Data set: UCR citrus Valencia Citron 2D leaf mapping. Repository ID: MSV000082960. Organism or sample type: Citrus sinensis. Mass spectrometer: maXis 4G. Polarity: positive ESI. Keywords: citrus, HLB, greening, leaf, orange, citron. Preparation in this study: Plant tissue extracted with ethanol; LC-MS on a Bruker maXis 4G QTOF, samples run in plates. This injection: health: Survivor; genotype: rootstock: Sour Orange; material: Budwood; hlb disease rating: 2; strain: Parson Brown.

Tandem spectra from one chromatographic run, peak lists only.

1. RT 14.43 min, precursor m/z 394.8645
* 90.977 -> 61;
* 127.058 -> 10;
* 132.980 -> 11;
* 152.108 -> 12;
* 158.964 -> 52;
* 176.974 -> 23;
* 188.910 -> 11;
* 190.909 -> 14;
* 191.027 -> 13;
* 203.064 -> 8;
* 216.913 -> 20;
* 226.916 -> 14;
* 226.953 -> 100;
* 228.873 -> 13;
* 256.825 -> 9;
* 258.827 -> 15;
* 259.122 -> 14;
* 266.093 -> 8;
* 275.153 -> 5;
* 298.041 -> 11;
* 327.047 -> 6;
* 335.011 -> 8;
* 337.111 -> 7;
* 344.899 -> 10;
* 348.220 -> 10;
* 351.108 -> 12;
* 352.804 -> 8;
* 353.006 -> 10;
* 354.961 -> 16;
* 369.847 -> 6;
* 372.206 -> 8;
* 392.257 -> 6;
* 392.999 -> 13;
* 393.209 -> 46;
* 393.290 -> 7

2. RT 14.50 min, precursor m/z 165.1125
* 98.065 -> 9;
* 119.974 -> 14;
* 122.009 -> 5;
* 122.087 -> 8;
* 123.057 -> 6;
* 123.079 -> 7;
* 124.087 -> 41;
* 125.071 -> 14;
* 125.086 -> 8;
* 136.089 -> 8;
* 147.095 -> 11;
* 148.089 -> 28;
* 165.111 -> 100

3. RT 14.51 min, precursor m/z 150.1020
* 82.946 -> 9;
* 83.060 -> 6;
* 90.975 -> 3;
* 95.055 -> 6;
* 107.072 -> 6;
* 109.072 -> 4;
* 110.078 -> 6;
* 123.087 -> 6;
* 133.077 -> 11;
* 141.986 -> 4;
* 150.105 -> 100

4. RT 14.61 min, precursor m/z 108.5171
* 93.066 -> 100

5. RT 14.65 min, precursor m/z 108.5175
* 98.018 -> 29;
* 98.511 -> 25;
* 99.515 -> 25;
* 100.510 -> 15;
* 106.014 -> 29;
* 108.516 -> 100

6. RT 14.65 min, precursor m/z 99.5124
* 82.064 -> 3;
* 88.005 -> 45;
* 89.002 -> 5;
* 91.006 -> 4;
* 92.943 -> 4;
* 97.009 -> 100;
* 98.005 -> 8

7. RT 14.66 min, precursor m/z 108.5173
* 77.998 -> 7;
* 85.948 -> 3;
* 86.899 -> 4;
* 87.005 -> 26;
* 88.006 -> 4;
* 88.027 -> 4;
* 89.893 -> 3;
* 91.976 -> 2;
* 95.029 -> 4;
* 96.010 -> 19;
* 97.008 -> 6;
* 97.120 -> 4;
* 97.988 -> 6;
* 98.014 -> 100;
* 98.114 -> 4;
* 99.006 -> 3;
* 100.974 -> 3;
* 105.013 -> 2;
* 106.015 -> 16

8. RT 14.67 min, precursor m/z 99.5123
* 74.938 -> 2;
* 78.998 -> 2;
* 87.003 -> 3;
* 88.005 -> 24;
* 89.001 -> 8;
* 92.950 -> 4;
* 96.010 -> 3;
* 96.982 -> 3;
* 97.010 -> 100;
* 97.991 -> 3;
* 98.006 -> 10

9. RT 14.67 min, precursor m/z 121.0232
* 78.930 -> 23;
* 84.959 -> 19;
* 84.994 -> 31;
* 86.940 -> 29;
* 88.023 -> 55;
* 91.966 -> 18;
* 93.960 -> 19;
* 95.882 -> 29;
* 96.939 -> 54;
* 96.997 -> 70;
* 97.029 -> 58;
* 98.007 -> 23;
* 100.015 -> 31;
* 102.954 -> 20;
* 106.015 -> 73;
* 109.020 -> 21;
* 111.021 -> 40;
* 111.038 -> 49;
* 112.963 -> 25;
* 113.968 -> 34;
* 115.963 -> 20;
* 117.953 -> 23;
* 118.025 -> 21;
* 118.969 -> 100

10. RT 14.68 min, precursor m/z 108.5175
* 77.999 -> 12;
* 87.003 -> 100;
* 89.009 -> 7;
* 95.014 -> 12;
* 95.030 -> 7;
* 96.010 -> 73;
* 97.015 -> 21;
* 98.014 -> 74;
* 98.950 -> 5;
* 100.023 -> 10;
* 104.032 -> 5;
* 104.082 -> 5;
* 105.014 -> 12;
* 105.996 -> 4;
* 106.014 -> 11

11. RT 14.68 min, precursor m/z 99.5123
* 78.004 -> 2;
* 78.999 -> 5;
* 87.003 -> 14;
* 88.004 -> 32;
* 88.021 -> 5;
* 89.003 -> 6;
* 92.946 -> 11;
* 96.009 -> 10;
* 97.009 -> 100;
* 98.007 -> 11

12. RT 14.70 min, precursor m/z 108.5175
* 77.998 -> 4;
* 85.008 -> 5;
* 86.010 -> 9;
* 87.004 -> 100;
* 88.022 -> 7;
* 90.947 -> 4;
* 92.077 -> 6;
* 95.008 -> 6;
* 96.009 -> 89;
* 97.008 -> 5;
* 98.013 -> 42;
* 99.018 -> 4;
* 100.024 -> 4;
* 101.011 -> 6;
* 104.017 -> 5;
* 104.037 -> 3;
* 105.014 -> 10;
* 106.015 -> 4;
* 106.069 -> 6;
* 107.017 -> 5

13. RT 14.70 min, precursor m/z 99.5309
* 79.018 -> 4;
* 87.004 -> 42;
* 88.004 -> 43;
* 89.001 -> 5;
* 90.949 -> 4;
* 94.944 -> 6;
* 96.009 -> 54;
* 97.009 -> 100;
* 98.007 -> 9

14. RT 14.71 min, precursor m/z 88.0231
* 77.977 -> 45;
* 77.999 -> 90;
* 86.007 -> 100

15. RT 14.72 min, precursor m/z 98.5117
* 77.999 -> 3;
* 86.006 -> 9;
* 87.004 -> 100;
* 87.098 -> 2;
* 88.004 -> 4;
* 88.022 -> 5;
* 90.946 -> 6;
* 95.010 -> 16;
* 96.009 -> 60;
* 96.960 -> 3;
* 97.009 -> 23

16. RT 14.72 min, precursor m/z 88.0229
* 77.999 -> 100;
* 86.003 -> 28;
* 88.021 -> 40

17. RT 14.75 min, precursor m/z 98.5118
* 77.998 -> 4;
* 79.017 -> 2;
* 86.007 -> 4;
* 87.004 -> 100;
* 88.005 -> 6;
* 90.945 -> 3;
* 90.984 -> 2;
* 95.011 -> 8;
* 95.975 -> 4;
* 96.009 -> 79

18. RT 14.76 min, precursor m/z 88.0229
* 78.000 -> 41;
* 86.006 -> 100

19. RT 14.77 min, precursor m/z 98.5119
* 78.000 -> 9;
* 86.007 -> 4;
* 86.961 -> 3;
* 87.004 -> 86;
* 90.008 -> 2;
* 90.947 -> 7;
* 95.010 -> 3;
* 96.009 -> 100;
* 97.010 -> 8

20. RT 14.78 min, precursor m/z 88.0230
* 77.999 -> 43;
* 86.007 -> 100

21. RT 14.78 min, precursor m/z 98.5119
* 78.000 -> 6;
* 81.905 -> 2;
* 82.997 -> 2;
* 86.006 -> 17;
* 87.004 -> 100;
* 87.047 -> 3;
* 88.006 -> 6;
* 88.058 -> 2;
* 90.949 -> 5;
* 95.013 -> 4;
* 95.030 -> 2;
* 96.009 -> 76;
* 97.009 -> 10

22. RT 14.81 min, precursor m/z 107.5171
* 85.993 -> 20;
* 86.008 -> 100;
* 90.945 -> 15;
* 94.015 -> 22;
* 95.011 -> 56;
* 97.009 -> 18;
* 97.949 -> 38;
* 99.014 -> 21

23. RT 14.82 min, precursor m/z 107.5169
* 78.997 -> 7;
* 82.001 -> 23;
* 85.008 -> 13;
* 86.009 -> 26;
* 87.004 -> 17;
* 90.946 -> 12;
* 95.012 -> 100;
* 97.006 -> 5;
* 98.011 -> 19;
* 103.958 -> 10;
* 105.030 -> 14

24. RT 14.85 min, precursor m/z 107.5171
* 77.003 -> 17;
* 84.992 -> 18;
* 86.008 -> 100;
* 87.004 -> 17;
* 88.007 -> 21;
* 90.903 -> 17;
* 95.012 -> 70;
* 96.011 -> 33;
* 104.022 -> 29

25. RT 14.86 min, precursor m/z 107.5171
* 76.999 -> 27;
* 86.006 -> 24;
* 95.011 -> 100;
* 97.117 -> 20;
* 97.876 -> 17;
* 97.949 -> 28;
* 97.967 -> 17;
* 104.019 -> 60

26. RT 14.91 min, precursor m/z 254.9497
* 129.981 -> 14;
* 133.073 -> 9;
* 144.998 -> 15;
* 158.929 -> 10;
* 165.989 -> 15;
* 167.915 -> 9;
* 169.916 -> 8;
* 169.930 -> 12;
* 177.973 -> 10;
* 183.910 -> 9;
* 195.138 -> 9;
* 196.911 -> 9;
* 197.060 -> 8;
* 198.929 -> 19;
* 201.919 -> 10;
* 203.939 -> 24;
* 212.970 -> 8;
* 213.919 -> 63;
* 221.073 -> 10;
* 222.937 -> 11;
* 226.953 -> 9;
* 228.926 -> 11;
* 229.929 -> 15;
* 231.932 -> 40;
* 232.047 -> 10;
* 234.953 -> 10;
* 236.942 -> 68;
* 236.982 -> 8;
* 243.069 -> 18;
* 245.910 -> 10;
* 248.995 -> 14;
* 250.941 -> 12;
* 251.917 -> 12;
* 252.949 -> 10;
* 253.139 -> 10;
* 254.953 -> 100

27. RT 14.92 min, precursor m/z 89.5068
* 77.999 -> 2;
* 86.007 -> 4;
* 87.004 -> 100

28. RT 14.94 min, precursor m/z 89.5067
* 77.997 -> 5;
* 79.017 -> 2;
* 86.005 -> 6;
* 87.004 -> 100

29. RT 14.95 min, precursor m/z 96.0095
* 77.998 -> 7;
* 86.005 -> 16;
* 87.004 -> 100;
* 93.954 -> 3;
* 94.061 -> 10;
* 96.009 -> 67

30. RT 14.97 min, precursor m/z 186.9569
* 74.963 -> 12;
* 90.947 -> 19;
* 98.947 -> 12;
* 105.936 -> 30;
* 110.066 -> 9;
* 113.961 -> 20;
* 114.965 -> 22;
* 116.974 -> 23;
* 117.956 -> 8;
* 117.977 -> 18;
* 118.931 -> 12;
* 118.946 -> 15;
* 123.946 -> 14;
* 125.979 -> 11;
* 126.961 -> 16;
* 128.951 -> 43;
* 131.973 -> 12;
* 135.940 -> 24;
* 135.993 -> 10;
* 136.918 -> 10;
* 136.954 -> 28;
* 137.956 -> 9;
* 139.992 -> 9;
* 141.961 -> 10;
* 145.928 -> 19;
* 146.959 -> 14;
* 147.949 -> 10;
* 153.130 -> 11;
* 153.953 -> 21;
* 154.958 -> 13;
* 163.896 -> 8;
* 163.913 -> 15;
* 163.939 -> 40;
* 179.956 -> 10;
* 181.954 -> 100;
* 183.970 -> 10

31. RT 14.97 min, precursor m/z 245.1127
* 102.046 -> 14;
* 104.058 -> 13;
* 115.053 -> 32;
* 128.061 -> 17;
* 131.050 -> 25;
* 131.087 -> 11;
* 139.054 -> 12;
* 149.941 -> 12;
* 153.075 -> 10;
* 156.086 -> 17;
* 159.044 -> 14;
* 159.081 -> 14;
* 168.126 -> 14;
* 171.013 -> 19;
* 172.059 -> 11;
* 173.058 -> 11;
* 174.908 -> 19;
* 175.044 -> 30;
* 184.052 -> 21;
* 184.917 -> 12;
* 184.938 -> 13;
* 185.054 -> 13;
* 187.039 -> 53;
* 187.071 -> 18;
* 188.051 -> 17;
* 189.053 -> 100;
* 201.053 -> 16;
* 203.939 -> 13;
* 204.948 -> 11;
* 209.769 -> 18;
* 213.061 -> 13;
* 214.064 -> 11;
* 219.978 -> 15;
* 229.083 -> 11;
* 230.079 -> 11;
* 243.101 -> 78

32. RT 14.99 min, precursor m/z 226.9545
* 84.962 -> 18;
* 97.966 -> 17;
* 105.032 -> 22;
* 105.068 -> 18;
* 114.973 -> 19;
* 115.054 -> 20;
* 116.970 -> 23;
* 118.941 -> 21;
* 119.041 -> 22;
* 128.064 -> 27;
* 128.952 -> 45;
* 131.051 -> 73;
* 136.952 -> 18;
* 140.997 -> 30;
* 142.966 -> 33;
* 144.058 -> 39;
* 145.931 -> 56;
* 147.043 -> 31;
* 155.085 -> 38;
* 159.969 -> 25;
* 163.942 -> 95;
* 169.064 -> 18;
* 170.068 -> 20;
* 171.046 -> 30;
* 172.032 -> 20;
* 175.038 -> 54;
* 179.958 -> 38;
* 181.949 -> 100;
* 184.958 -> 41;
* 185.061 -> 31;
* 186.954 -> 64;
* 187.040 -> 54;
* 202.974 -> 26;
* 204.969 -> 96;
* 213.057 -> 28;
* 214.095 -> 20

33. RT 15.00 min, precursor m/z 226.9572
* 89.939 -> 8;
* 91.053 -> 7;
* 100.940 -> 13;
* 105.936 -> 14;
* 114.970 -> 26;
* 118.942 -> 9;
* 123.945 -> 15;
* 125.987 -> 8;
* 128.950 -> 27;
* 131.050 -> 18;
* 136.954 -> 9;
* 143.939 -> 8;
* 144.059 -> 14;
* 145.061 -> 7;
* 145.835 -> 9;
* 145.927 -> 14;
* 155.060 -> 8;
* 157.062 -> 11;
* 159.046 -> 12;
* 159.967 -> 20;
* 163.941 -> 79;
* 164.945 -> 7;
* 171.042 -> 16;
* 175.039 -> 25;
* 179.956 -> 17;
* 181.906 -> 8;
* 181.952 -> 100;
* 184.968 -> 18;
* 185.062 -> 13;
* 186.956 -> 53;
* 187.040 -> 18;
* 201.053 -> 12;
* 202.977 -> 15;
* 204.966 -> 45;
* 213.058 -> 35;
* 214.059 -> 18

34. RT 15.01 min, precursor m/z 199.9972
* 74.953 -> 8;
* 89.938 -> 18;
* 92.966 -> 8;
* 96.961 -> 12;
* 100.942 -> 38;
* 112.976 -> 16;
* 113.943 -> 8;
* 114.943 -> 9;
* 114.971 -> 87;
* 115.027 -> 8;
* 117.932 -> 12;
* 125.952 -> 8;
* 128.951 -> 32;
* 131.974 -> 8;
* 133.960 -> 10;
* 135.946 -> 21;
* 138.907 -> 9;
* 138.966 -> 10;
* 144.969 -> 8;
* 146.962 -> 38;
* 153.001 -> 13;
* 153.954 -> 28;
* 155.070 -> 14;
* 155.976 -> 9;
* 156.111 -> 12;
* 156.964 -> 14;
* 158.004 -> 46;
* 158.962 -> 100;
* 164.972 -> 8;
* 174.981 -> 16;
* 176.011 -> 34;
* 176.975 -> 67;
* 185.060 -> 9;
* 192.986 -> 12;
* 194.989 -> 20;
* 199.998 -> 12

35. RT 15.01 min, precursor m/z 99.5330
* 79.017 -> 4;
* 86.007 -> 11;
* 87.004 -> 100;
* 88.024 -> 3;
* 90.947 -> 9;
* 95.008 -> 3;
* 96.009 -> 73;
* 97.011 -> 8
